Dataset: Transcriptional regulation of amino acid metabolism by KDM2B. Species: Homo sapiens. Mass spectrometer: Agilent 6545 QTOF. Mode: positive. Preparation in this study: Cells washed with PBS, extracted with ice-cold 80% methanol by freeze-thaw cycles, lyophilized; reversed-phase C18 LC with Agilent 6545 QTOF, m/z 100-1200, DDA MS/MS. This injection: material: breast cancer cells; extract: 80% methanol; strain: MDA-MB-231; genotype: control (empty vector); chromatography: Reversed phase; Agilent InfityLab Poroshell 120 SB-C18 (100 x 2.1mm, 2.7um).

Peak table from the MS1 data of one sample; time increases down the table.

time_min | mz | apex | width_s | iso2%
7.28 | 561.0876 | 3.0e5 | 7 | -
7.28 | 701.3597 | 2.8e5 | 5 | -
7.28 | 316.1747 | 2.2e5 | 44 | -
7.28 | 165.0905 | 2.1e5 | 6 | -
7.28 | 400.2441 | 1.9e5 | 4 | -
7.28 | 701.1086 | 1.7e5 | 7 | -
7.29 | 587.2336 | 4.1e5 | 4 | 7
7.29 | 292.1749 | 2.3e5 | 22 | -
7.30 | 243.1331 | 7.7e5 | 4 | -
7.32 | 367.1495 | 2.5e5 | 5 | -
7.33 | 341.1160 | 3.0e5 | 5 | -
7.33 | 508.7736 | 1.7e5 | 4 | -
7.33 | 678.0305 | 1.7e5 | 5 | -
7.34 | 455.7357 | 3.1e5 | 4 | -
7.35 | 670.6318 | 2.5e5 | 4 | -
7.36 | 314.7094 | 3.5e5 | 4 | -
7.36 | 568.3441 | 3.4e5 | 6 | -
7.36 | 194.0073 | 2.5e5 | 210 | -
7.38 | 279.1699 | 6.3e5 | 4 | -
7.38 | 538.3163 | 2.0e5 | 4 | -
7.38 | 379.2314 | 1.8e5 | 5 | -
7.39 | 307.1314 | 5.0e5 | 5 | -
7.40 | 201.1466 | 2.0e5 | 4 | -
7.42 | 371.2266 | 9.8e5 | 5 | 3
7.42 | 402.2321 | 4.0e5 | 4 | -
7.42 | 432.2603 | 3.2e5 | 4 | -
7.42 | 579.7920 | 1.9e5 | 4 | -
7.44 | 416.2855 | 5.5e5 | 5 | -
7.44 | 478.2717 | 4.8e5 | 4 | -
7.44 | 319.1834 | 4.2e5 | 4 | -
7.46 | 514.7854 | 1.8e5 | 5 | -
7.46 | 462.9296 | 1.6e5 | 4 | -
7.47 | 685.7103 | 4.5e5 | 5 | -
7.47 | 512.7623 | 1.6e5 | 4 | -
7.48 | 376.2321 | 7.5e5 | 13 | -
7.48 | 185.9738 | 2.6e5 | 320 | -
7.48 | 583.7502 | 2.0e5 | 4 | -
7.50 | 348.2006 | 5.6e5 | 15 | -
7.50 | 377.1452 | 2.6e5 | 4 | -
7.52 | 719.8858 | 3.4e5 | 4 | -
7.53 | 924.4779 | 4.6e5 | 5 | -
7.53 | 982.8991 | 2.0e5 | 6 | -
7.53 | 982.4979 | 1.6e5 | 5 | -
7.54 | 924.8797 | 5.2e5 | 5 | -
7.54 | 924.6781 | 5.2e5 | 5 | -
7.54 | 925.0804 | 4.2e5 | 4 | -
7.54 | 770.7330 | 3.8e5 | 6 | -
7.54 | 90.0917 | 3.5e5 | 700 | -
7.54 | 341.1155 | 2.9e5 | 5 | -
7.54 | 770.5653 | 2.6e5 | 5 | -
7.54 | 982.7002 | 2.6e5 | 5 | -
7.54 | 660.9158 | 2.5e5 | 5 | -
7.54 | 771.0682 | 2.4e5 | 5 | -
7.54 | 660.7712 | 2.4e5 | 6 | -
7.54 | 925.2801 | 2.1e5 | 5 | -
7.54 | 924.2759 | 2.0e5 | 5 | -
7.54 | 818.9180 | 1.9e5 | 5 | -
7.54 | 256.0356 | 1.8e5 | 4 | -
7.54 | 983.1010 | 1.8e5 | 5 | -
7.54 | 661.0578 | 1.7e5 | 6 | -
7.54 | 360.2127 | 1.7e5 | 3 | -
7.54 | 1155.5956 | 1.7e5 | 5 | -
7.56 | 594.8093 | 3.9e5 | 4 | -
7.56 | 91.0393 | 3.2e5 | 261 | -
7.56 | 86.0605 | 3.0e5 | 90 | -
7.56 | 101.0600 | 2.6e5 | 153 | -
7.56 | 660.6294 | 2.5e5 | 5 | -
7.56 | 578.3006 | 2.0e5 | 4 | -
7.57 | 594.3075 | 1.6e6 | 4 | -
7.57 | 594.4346 | 1.6e6 | 4 | -
7.57 | 949.8863 | 1.4e6 | 5 | -
7.57 | 594.1839 | 1.3e6 | 4 | -
7.57 | 594.5584 | 1.1e6 | 4 | -
7.57 | 679.4964 | 1.1e6 | 4 | -
7.57 | 1187.6123 | 1.0e6 | 5 | -
7.57 | 791.7415 | 9.8e5 | 4 | -
7.57 | 678.7794 | 9.3e5 | 4 | -
7.57 | 1187.3601 | 9.3e5 | 5 | -
7.57 | 1188.1091 | 6.8e5 | 5 | -
7.57 | 679.6398 | 4.8e5 | 4 | -
7.57 | 594.0569 | 4.7e5 | 4 | -
7.57 | 1187.1080 | 3.9e5 | 4 | -
7.57 | 272.1484 | 3.4e5 | 36 | -
7.57 | 300.1799 | 3.0e5 | 52 | -
7.57 | 292.1380 | 2.4e5 | 11 | -
7.57 | 404.2204 | 2.0e5 | 4 | -
7.57 | 456.2377 | 1.7e5 | 4 | -
7.57 | 594.9355 | 1.7e5 | 5 | -
7.58 | 149.1169 | 1.1e6 | 5 | -
7.58 | 227.1271 | 4.0e5 | 6 | -
7.58 | 437.2391 | 3.0e5 | 4 | -
7.58 | 103.1312 | 2.4e5 | 77 | -
7.58 | 993.5040 | 1.9e5 | 5 | -
7.58 | 993.3035 | 1.9e5 | 4 | -
7.58 | 828.0882 | 1.9e5 | 4 | -
7.58 | 145.0493 | 1.7e5 | 108 | -
7.58 | 109.0649 | 1.6e5 | 22 | -
7.58 | 827.9211 | 1.6e5 | 4 | -
7.59 | 279.1697 | 7.3e5 | 4 | -
7.59 | 244.1538 | 2.0e5 | 46 | -
